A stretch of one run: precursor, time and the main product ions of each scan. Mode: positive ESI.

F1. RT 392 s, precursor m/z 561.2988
{"msms": [[86.0982, 5], [104.1081, 45], [146.9828, 16], [184.0751, 10], [240.1021, 4], [341.1789, 13], [342.1802, 3], [359.2590, 4], [381.2414, 3], [477.1744, 11], [495.1823, 3], [505.2339, 100], [506.2362, 18], [524.3152, 12], [525.3173, 3], [531.7611, 4], [532.2635, 3], [561.2964, 10]]}

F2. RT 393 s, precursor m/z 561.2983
{"msms": [[86.0953, 4], [104.1082, 38], [105.1120, 5], [146.9835, 14], [184.0745, 7], [212.0558, 4], [341.1783, 12], [359.2581, 5], [381.2440, 3], [461.2009, 4], [477.1689, 6], [505.2343, 100], [506.2369, 12], [524.3112, 10], [525.3071, 2], [531.7676, 2], [561.3018, 6]]}

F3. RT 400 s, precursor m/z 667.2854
{"msms": [[176.9922, 7], [195.0022, 3], [203.0486, 5], [265.0067, 10], [283.0206, 30], [357.0541, 4], [361.2797, 4], [385.2748, 11], [425.2551, 4], [426.2670, 4], [487.2229, 32], [488.2235, 7], [505.2408, 14], [506.2361, 6], [540.0088, 8], [622.0302, 100], [623.0362, 14], [667.2841, 73]]}

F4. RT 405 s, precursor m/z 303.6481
{"msms": [[86.0995, 19], [104.1077, 36], [112.9914, 12], [125.0011, 63], [136.9338, 19], [139.0332, 11], [149.0127, 13], [154.9425, 16], [162.9489, 13], [172.9519, 14], [180.9591, 20], [181.0269, 16], [184.0739, 100], [190.9628, 14], [198.9690, 32], [216.9794, 35], [228.9798, 10], [240.1006, 35]]}

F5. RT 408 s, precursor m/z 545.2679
{"msms": [[86.0984, 3], [104.1085, 20], [105.1112, 1], [125.0010, 5], [184.0744, 100], [185.0778, 6], [258.1111, 3], [361.2738, 1], [483.2490, 1], [505.2335, 1], [526.3307, 5], [527.3339, 1]]}

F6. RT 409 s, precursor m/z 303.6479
{"msms": [[86.0982, 15], [104.1091, 45], [112.9915, 17], [125.0008, 30], [131.0020, 20], [136.9311, 16], [139.0334, 12], [149.0129, 20], [154.9417, 11], [172.9547, 15], [180.9585, 23], [184.0748, 100], [190.9640, 11], [198.9688, 33], [210.9679, 11], [216.9800, 33], [228.9790, 20], [240.1003, 11]]}

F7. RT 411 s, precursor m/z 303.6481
{"msms": [[86.0985, 15], [91.0565, 10], [104.1083, 36], [112.9925, 15], [125.0000, 25], [131.0024, 25], [136.9323, 16], [139.0325, 11], [149.0110, 13], [154.9420, 15], [162.9482, 13], [172.9530, 16], [180.9598, 16], [184.0740, 100], [190.9645, 16], [198.9688, 28], [216.9806, 32], [228.9810, 17]]}

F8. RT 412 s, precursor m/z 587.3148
{"msms": [[86.0984, 6], [104.1082, 38], [146.9825, 13], [184.0742, 10], [240.0987, 6], [367.1947, 9], [385.2743, 6], [407.2579, 4], [487.2161, 3], [503.1880, 7], [504.1975, 3], [521.1975, 3], [531.2501, 100], [532.2549, 14], [550.3291, 8], [551.3293, 4], [558.0148, 3], [587.3127, 8]]}

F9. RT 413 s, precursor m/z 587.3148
{"msms": [[104.1084, 33], [146.9816, 11], [184.0737, 6], [240.0984, 3], [367.1981, 5], [385.2755, 8], [407.2583, 5], [487.2182, 4], [503.1877, 4], [531.2498, 100], [532.2535, 14], [533.2557, 3], [550.3202, 6], [551.3304, 3], [557.7766, 3], [558.0192, 6], [568.3380, 3], [587.3195, 5]]}

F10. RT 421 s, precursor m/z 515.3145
{"msms": [[86.0987, 5], [104.1079, 41], [146.9834, 18], [184.0741, 7], [212.0519, 3], [216.9795, 3], [240.1009, 4], [313.2754, 25], [314.2723, 3], [419.2589, 3], [449.1977, 4], [459.2490, 100], [460.2529, 17], [478.2651, 4], [478.3305, 14], [479.3360, 3], [485.7754, 6], [515.3182, 6]]}

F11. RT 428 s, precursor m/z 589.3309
{"msms": [[86.0989, 3], [104.1078, 37], [146.9817, 13], [184.0768, 8], [305.1598, 5], [327.2923, 4], [387.2227, 5], [387.2921, 10], [409.2783, 4], [489.2393, 4], [523.2135, 6], [531.2485, 4], [533.2637, 100], [534.2761, 18], [552.3483, 7], [553.3490, 3], [559.7913, 3], [589.3312, 8]]}

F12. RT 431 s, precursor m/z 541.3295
{"msms": [[86.0985, 6], [104.1080, 48], [146.9825, 15], [184.0741, 9], [240.0999, 3], [339.2222, 3], [339.2903, 21], [340.2942, 4], [441.2344, 3], [475.2213, 7], [485.2655, 100], [486.2683, 21], [504.2756, 3], [504.3475, 14], [505.3519, 4], [511.7914, 5], [512.2960, 3], [541.3275, 8]]}

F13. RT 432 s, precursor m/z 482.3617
{"msms": [[86.0992, 9], [104.1086, 85], [105.1091, 5], [125.0012, 37], [159.1144, 4], [184.0744, 100], [186.0867, 4], [308.3004, 4], [339.2899, 19], [340.3011, 4], [480.3408, 6], [482.3611, 68]]}

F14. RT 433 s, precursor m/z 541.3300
{"msms": [[81.0725, 3], [86.0963, 7], [104.1094, 41], [146.9831, 22], [184.0743, 12], [212.0523, 5], [339.2227, 6], [339.2898, 21], [441.2520, 3], [475.2112, 5], [485.2662, 100], [486.2686, 14], [504.3451, 8], [505.3567, 3], [512.2915, 4], [541.3267, 4]]}

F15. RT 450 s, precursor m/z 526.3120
{"msms": [[95.0890, 6], [98.9856, 6], [155.0120, 10], [173.0237, 13], [184.0744, 42], [227.1992, 9], [341.3076, 100], [342.3099, 21], [354.3008, 19]]}

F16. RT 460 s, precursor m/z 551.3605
{"msms": [[184.0716, 24], [211.5254, 5], [367.3208, 7], [551.3575, 100]]}

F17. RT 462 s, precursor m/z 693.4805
{"msms": [[693.3443, 3], [693.4763, 100]]}

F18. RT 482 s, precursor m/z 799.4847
{"msms": [[124.9986, 4], [184.0743, 100], [185.0765, 6], [795.5462, 6], [796.5446, 10], [799.4806, 31]]}

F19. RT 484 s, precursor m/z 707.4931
{"msms": [[89.0645, 2], [184.0754, 6], [247.2086, 4], [707.4930, 100]]}

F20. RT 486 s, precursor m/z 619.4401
{"msms": [[289.9444, 6], [291.9373, 4], [329.9614, 4], [331.9559, 10], [351.9591, 7], [353.9561, 4], [393.9713, 18], [395.9682, 4], [413.9791, 13], [415.9725, 12], [455.9890, 19], [457.9851, 6], [475.9953, 21], [477.9908, 38], [540.0073, 100], [541.0081, 8], [558.0188, 31], [619.4410, 48]]}

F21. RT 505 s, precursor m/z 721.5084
{"msms": [[184.0753, 36], [185.0713, 4], [721.5095, 100]]}

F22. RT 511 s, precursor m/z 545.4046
{"msms": [[545.3083, 3], [545.4032, 100]]}

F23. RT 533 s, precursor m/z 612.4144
{"msms": [[184.0713, 6], [612.4136, 100]]}

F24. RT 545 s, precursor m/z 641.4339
{"msms": [[264.2744, 6], [383.0446, 5], [641.4363, 100]]}

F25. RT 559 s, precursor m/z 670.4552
{"msms": [[184.0707, 5], [622.0215, 4], [667.3988, 8], [668.4031, 4], [670.4573, 100]]}

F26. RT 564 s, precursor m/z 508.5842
{"msms": [[508.5829, 100]]}

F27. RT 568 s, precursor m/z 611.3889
{"msms": [[87.0459, 4], [588.3820, 7], [588.8818, 6], [611.3904, 100]]}

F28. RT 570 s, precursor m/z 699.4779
{"msms": [[184.0727, 11], [339.2935, 3], [699.4786, 100]]}

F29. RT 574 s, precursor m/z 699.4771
{"msms": [[184.0735, 7], [339.2916, 5], [384.3280, 13], [401.3575, 5], [665.5882, 5], [699.4775, 100]]}

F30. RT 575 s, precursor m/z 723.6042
{"msms": [[184.0747, 78], [185.0765, 8], [720.5586, 5], [721.4691, 2], [721.5653, 2], [723.6027, 100]]}

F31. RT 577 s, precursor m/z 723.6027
{"msms": [[124.9999, 2], [184.0747, 100], [185.0771, 5], [186.0793, 2], [361.2793, 2], [720.5671, 6], [721.5859, 3], [723.6026, 38]]}

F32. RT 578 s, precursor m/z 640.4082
{"msms": [[617.4101, 3], [617.9200, 3], [640.4083, 100]]}

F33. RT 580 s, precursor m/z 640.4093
{"msms": [[617.9067, 7], [640.4083, 100]]}

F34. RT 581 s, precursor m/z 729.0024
{"msms": [[184.0748, 100], [185.0779, 7], [337.2755, 5], [339.2906, 11], [727.4489, 5], [729.0032, 88]]}

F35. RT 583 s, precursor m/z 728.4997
{"msms": [[95.0843, 3], [184.0744, 47], [339.2889, 8], [340.2878, 4], [389.2513, 2], [589.5575, 3], [728.4987, 100]]}

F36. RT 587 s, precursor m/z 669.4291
{"msms": [[87.0473, 4], [417.2543, 3], [646.4299, 5], [646.9268, 3], [667.4026, 13], [669.4313, 100]]}

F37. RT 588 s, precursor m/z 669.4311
{"msms": [[184.0727, 2], [622.0349, 3], [646.4337, 9], [646.9384, 7], [667.4061, 9], [669.4294, 100]]}

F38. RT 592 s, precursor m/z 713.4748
{"msms": [[184.0736, 25], [690.4782, 5], [711.4249, 20], [713.4746, 100]]}

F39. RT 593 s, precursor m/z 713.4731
{"msms": [[184.0742, 41], [711.4271, 22], [713.4751, 100]]}

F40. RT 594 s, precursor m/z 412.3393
{"msms": [[125.0006, 15], [184.0746, 100], [185.0780, 11]]}

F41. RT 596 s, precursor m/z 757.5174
{"msms": [[184.0287, 1], [184.0745, 85], [185.0764, 5], [369.3426, 4], [389.2565, 1], [577.5182, 4], [754.5235, 2], [755.4575, 7], [757.5187, 100]]}

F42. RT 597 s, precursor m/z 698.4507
{"msms": [[87.0463, 3], [184.0751, 2], [313.2716, 2], [337.2764, 3], [339.2923, 2], [601.5253, 2], [675.4596, 5], [675.9531, 5], [676.4512, 2], [698.4514, 100]]}

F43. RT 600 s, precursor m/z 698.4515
{"msms": [[184.0711, 4], [337.2780, 6], [675.4460, 3], [675.9518, 6], [698.4501, 100]]}

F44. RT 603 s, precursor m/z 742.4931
{"msms": [[184.0742, 100], [185.0789, 3], [603.5326, 2], [604.5377, 2], [742.4943, 40]]}

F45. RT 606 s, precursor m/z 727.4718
{"msms": [[87.0441, 2], [184.0749, 13], [337.2735, 7], [339.2863, 5], [359.2054, 2], [591.3699, 2], [649.4037, 2], [704.4738, 6], [704.9619, 3], [705.4804, 3], [727.4728, 100]]}

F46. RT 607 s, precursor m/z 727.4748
{"msms": [[184.0765, 7], [337.2709, 3], [338.2831, 2], [339.2903, 5], [475.2871, 2], [587.5500, 1], [589.5556, 1], [649.4178, 2], [704.4643, 5], [704.9750, 4], [705.4670, 2], [705.9642, 2], [727.4728, 100]]}

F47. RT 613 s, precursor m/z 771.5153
{"msms": [[117.0920, 1], [146.9828, 2], [184.0742, 100], [185.0763, 4], [186.0780, 1], [195.0034, 2], [407.3152, 1], [603.5350, 1], [629.5515, 2], [709.5121, 1], [710.5141, 1], [768.5794, 2], [769.6174, 2], [771.5178, 50]]}

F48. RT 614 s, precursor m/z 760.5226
{"msms": [[115.0767, 4], [184.0746, 100], [185.0757, 6], [339.2918, 2], [369.3351, 9], [577.5258, 7], [578.5238, 5], [649.4099, 4], [733.9982, 3], [734.4887, 3], [756.4857, 5], [756.9936, 52], [757.3826, 2], [757.4989, 33], [758.0047, 9], [758.5084, 8], [758.5697, 5], [759.0176, 2]]}

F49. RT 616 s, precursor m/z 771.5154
{"msms": [[86.0997, 2], [104.1094, 2], [184.0748, 100], [185.0778, 4], [186.0795, 2], [195.0044, 2], [627.5386, 3], [629.5482, 1], [633.5920, 1], [709.5169, 2], [768.5847, 1], [769.6087, 3], [771.5178, 30]]}

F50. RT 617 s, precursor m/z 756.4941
{"msms": [[87.0469, 2], [115.0790, 1], [184.0735, 24], [185.0778, 1], [200.1237, 2], [339.2982, 1], [369.3404, 4], [417.2445, 2], [475.2756, 1], [533.3331, 2], [577.5208, 1], [704.4681, 1], [707.4572, 1], [733.4890, 7], [733.9882, 3], [734.5057, 2], [754.5301, 1], [756.4920, 100]]}

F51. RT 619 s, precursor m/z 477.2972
{"msms": [[147.1225, 30], [253.0400, 100], [254.0483, 43], [256.3022, 35], [309.1064, 77], [363.1718, 26], [365.1654, 42]]}

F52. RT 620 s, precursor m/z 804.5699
{"msms": [[117.0914, 4], [125.0012, 2], [157.1016, 2], [175.1317, 3], [184.0744, 100], [185.0772, 7], [186.0777, 2], [389.2528, 5], [447.2909, 4], [505.3349, 2], [563.3775, 3], [621.4150, 3], [679.4784, 2], [800.5365, 5], [801.0380, 13], [801.5441, 10], [801.6815, 2], [802.0482, 3]]}

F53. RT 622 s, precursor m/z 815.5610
{"msms": [[117.0930, 2], [125.0009, 1], [184.0745, 100], [185.0784, 7], [186.0796, 1], [186.1249, 1], [563.3795, 1], [813.6835, 3], [815.5615, 46]]}

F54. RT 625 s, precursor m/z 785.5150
{"msms": [[87.0448, 2], [124.9998, 1], [184.0744, 100], [185.0771, 6], [186.0800, 1], [200.1228, 3], [341.1989, 2], [417.2432, 2], [475.2943, 3], [476.2869, 1], [533.3412, 2], [591.3883, 2], [603.5353, 3], [605.5542, 3], [649.4147, 1], [650.4260, 1], [762.5083, 2], [785.5134, 79]]}

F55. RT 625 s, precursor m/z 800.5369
{"msms": [[125.0011, 1], [184.0365, 2], [184.0746, 100], [185.0757, 5], [186.0725, 1], [195.0025, 1], [738.5062, 1], [798.6516, 1], [800.5379, 38]]}

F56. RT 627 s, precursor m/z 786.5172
{"msms": [[87.0448, 4], [124.9979, 2], [184.0028, 1], [184.0745, 100], [185.0784, 8], [417.2491, 3], [475.2865, 2], [533.3259, 4], [591.3791, 2], [603.5364, 3], [604.5345, 1], [605.5508, 3], [707.4664, 2], [762.5122, 5], [763.0078, 3], [763.5082, 3], [765.5045, 2], [786.5186, 53]]}

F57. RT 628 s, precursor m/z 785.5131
{"msms": [[87.0454, 1], [125.0017, 1], [157.1254, 1], [184.0746, 83], [185.0771, 6], [417.2615, 1], [475.2819, 1], [533.3292, 2], [591.3724, 2], [603.5316, 1], [605.5544, 1], [649.4168, 1], [707.4583, 2], [762.5181, 3], [763.0128, 2], [763.5244, 2], [783.5237, 1], [785.5146, 100]]}

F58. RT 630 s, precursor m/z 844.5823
{"msms": [[175.1342, 2], [184.0762, 11], [215.1467, 2], [307.2725, 2], [389.2474, 2], [447.2947, 2], [563.3853, 2], [621.4233, 2], [661.6180, 2], [662.5869, 17], [663.5782, 5], [664.5931, 2], [735.4895, 2], [756.9965, 2], [786.5778, 13], [787.5812, 9], [788.6003, 3], [844.5824, 100]]}

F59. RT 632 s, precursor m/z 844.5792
{"msms": [[146.9809, 1], [175.1320, 1], [184.0749, 5], [186.1254, 1], [233.1725, 1], [389.2554, 1], [447.3027, 2], [505.3389, 2], [563.3761, 1], [622.4229, 1], [662.5903, 12], [663.5903, 6], [679.4503, 2], [786.5714, 8], [787.5811, 5], [788.5857, 1], [795.5444, 1], [844.5828, 100]]}

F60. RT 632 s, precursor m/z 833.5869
{"msms": [[115.0769, 10], [157.1224, 17], [175.1357, 23], [184.0752, 54], [233.1746, 12], [389.2518, 19], [447.2921, 19], [505.3355, 20], [563.3793, 25], [621.4185, 20], [679.4641, 13], [737.5107, 11], [795.5444, 17], [829.5609, 39], [830.0602, 100], [830.5634, 76], [831.0640, 27], [831.5617, 14]]}

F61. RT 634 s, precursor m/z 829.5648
{"msms": [[115.0775, 4], [117.0933, 5], [125.0018, 4], [157.1259, 3], [175.1305, 4], [184.0465, 4], [184.0745, 48], [185.0787, 12], [186.1275, 3], [389.2545, 5], [447.2832, 3], [505.3386, 10], [563.3715, 4], [621.4226, 5], [679.4594, 5], [737.4981, 4], [826.6752, 3], [829.5592, 100]]}

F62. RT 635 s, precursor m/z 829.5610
{"msms": [[99.0788, 2], [175.1383, 2], [184.0752, 39], [185.0773, 9], [186.0784, 5], [233.1716, 2], [389.2557, 3], [447.2993, 3], [475.2830, 3], [503.3219, 2], [505.3443, 3], [563.3764, 3], [621.4190, 3], [649.4100, 2], [679.4648, 2], [737.4969, 3], [829.5600, 100]]}

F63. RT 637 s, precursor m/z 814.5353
{"msms": [[87.0465, 2], [184.0741, 53], [185.0744, 5], [186.0768, 1], [200.1251, 1], [203.1306, 1], [417.2485, 2], [475.2918, 3], [533.3263, 3], [591.3734, 3], [592.3762, 1], [649.4071, 2], [650.4167, 1], [707.4620, 2], [791.5353, 4], [792.0286, 1], [792.5324, 1], [814.5355, 100]]}

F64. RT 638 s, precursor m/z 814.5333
{"msms": [[87.0456, 3], [124.9994, 1], [184.0744, 60], [185.0762, 3], [200.1224, 1], [359.1992, 1], [417.2493, 2], [475.2872, 2], [533.3313, 3], [591.3740, 2], [649.4073, 1], [707.4495, 2], [765.4943, 1], [791.5405, 3], [792.0398, 2], [792.5322, 1], [812.5454, 1], [814.5347, 100]]}

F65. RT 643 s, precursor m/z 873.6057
{"msms": [[117.0926, 2], [175.1364, 2], [184.0731, 5], [186.1264, 3], [244.1695, 1], [389.2502, 2], [447.2896, 2], [505.3461, 2], [563.3786, 4], [621.4267, 2], [873.6019, 100]]}

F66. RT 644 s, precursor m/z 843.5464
{"msms": [[87.0449, 2], [177.1202, 2], [184.0728, 3], [417.2480, 3], [475.2923, 4], [533.3307, 2], [591.3749, 2], [649.4194, 2], [662.5856, 6], [663.5926, 3], [707.4562, 3], [765.4836, 2], [786.5759, 4], [787.5757, 2], [820.5564, 2], [823.5364, 2], [841.5895, 2], [843.5572, 100]]}

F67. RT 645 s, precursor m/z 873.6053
{"msms": [[117.0929, 1], [157.1042, 2], [184.0756, 5], [186.1237, 3], [215.1485, 1], [233.1749, 2], [389.2509, 3], [447.2909, 2], [505.3357, 1], [563.3837, 2], [621.4366, 1], [679.4547, 2], [737.5261, 2], [795.5549, 1], [844.0555, 2], [870.6479, 1], [873.6021, 100]]}

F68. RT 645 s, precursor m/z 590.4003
{"msms": [[587.5535, 11], [588.5501, 6], [590.4022, 100]]}

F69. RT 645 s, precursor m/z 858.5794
{"msms": [[99.0829, 2], [115.0755, 2], [117.0912, 3], [175.1345, 4], [184.0748, 3], [186.1235, 3], [200.1197, 3], [389.2542, 6], [417.2475, 2], [447.2909, 5], [505.3321, 7], [563.3812, 3], [621.4196, 5], [679.4642, 2], [737.4997, 3], [738.5083, 2], [795.5413, 5], [858.5800, 100]]}

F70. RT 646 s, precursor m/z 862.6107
{"msms": [[117.0924, 7], [157.1237, 5], [175.1354, 5], [186.1255, 8], [233.1788, 5], [389.2529, 6], [429.2886, 4], [447.2991, 7], [505.3325, 5], [563.3683, 5], [621.4156, 10], [679.4580, 5], [737.5072, 6], [858.5827, 46], [859.0811, 100], [859.5825, 67], [860.0850, 23], [860.5831, 5]]}

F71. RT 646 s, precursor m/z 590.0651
{"msms": [[438.2943, 4], [587.5493, 14], [588.5482, 7], [590.0653, 100]]}

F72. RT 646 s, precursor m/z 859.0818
{"msms": [[117.0913, 3], [157.1036, 2], [157.1241, 3], [175.1339, 5], [184.0764, 4], [186.1253, 3], [233.1745, 2], [389.2523, 4], [445.2758, 2], [447.2903, 7], [505.3343, 6], [533.3365, 2], [563.3827, 4], [591.3729, 2], [621.4246, 5], [649.4196, 2], [679.4583, 4], [859.0800, 100]]}

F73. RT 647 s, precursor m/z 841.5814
{"msms": [[87.0461, 32], [157.1230, 41], [184.0756, 74], [200.1251, 41], [417.2481, 77], [475.2868, 86], [533.3313, 94], [589.3632, 27], [591.3763, 100], [649.4191, 38], [662.5840, 48], [707.4485, 63], [765.5047, 57], [786.5799, 38], [820.4539, 28], [820.5532, 98], [821.0459, 36], [841.5734, 42]]}

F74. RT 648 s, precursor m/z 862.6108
{"msms": [[99.0839, 4], [117.0900, 4], [157.1063, 5], [175.1339, 5], [184.0752, 4], [233.1742, 4], [389.2501, 5], [447.2988, 7], [505.3381, 4], [563.3790, 5], [679.4543, 5], [858.5750, 35], [859.0804, 100], [859.2068, 4], [859.5822, 61], [860.0828, 22], [860.5905, 8], [861.0643, 4]]}

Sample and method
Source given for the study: food metagenome
Acquired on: maXis
Sample: material: Tuna_canned_water_pack; method: C18 reverse phase UHPLC, ESI positive, Bruker maXis impact HD; extract: ethanol-water (19:1); setting: solid material, frozen
Data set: GFOP - Food - Beverage - Data set 1
Tags: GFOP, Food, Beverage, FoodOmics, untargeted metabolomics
